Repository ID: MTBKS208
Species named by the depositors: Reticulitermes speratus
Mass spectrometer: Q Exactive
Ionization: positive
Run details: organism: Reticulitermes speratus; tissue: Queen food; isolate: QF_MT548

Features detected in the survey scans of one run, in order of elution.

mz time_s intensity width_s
298.0815 17 6.5e4 12
287.2217 17 5.7e4 12
239.0950 17 3.2e4 12
304.2482 17 3.2e4 12
298.0815 33 5.3e4 6
297.0824 47 8.6e4 8
371.1012 47 7.6e4 8
223.0637 47 2.8e4 8
297.0823 58 4.5e4 10
371.1012 58 4.3e4 12
371.1013 75 5.1e4 5
297.0824 75 4.8e4 5
297.0823 120 5.8e4 5
371.1012 120 5.4e4 5
251.1494 153 1.2e5 4
343.2842 153 1.0e5 17
357.3000 153 9.5e4 9
247.2056 153 5.6e4 4
271.1904 153 4.9e4 30
256.1910 153 3.9e4 26
253.2161 153 3.5e4 48
304.2937 155 1.1e5 27
232.1907 155 1.1e5 16
364.9862 155 9.0e4 8
336.9553 155 7.2e4 18
243.0552 155 6.3e4 8
302.9226 155 6.3e4 23
233.0710 155 5.7e4 14
249.9435 155 5.6e4 14
244.9980 155 5.6e4 23
380.0164 155 5.5e4 20
249.1484 155 4.1e4 17
252.1956 155 3.8e4 32
255.1955 156 7.5e4 15
225.0322 156 6.1e4 9
237.1486 156 4.6e4 34
377.0186 156 4.1e4 70
246.1338 156 3.0e4 31
346.9385 159 1.4e5 31
289.8892 159 1.3e5 29
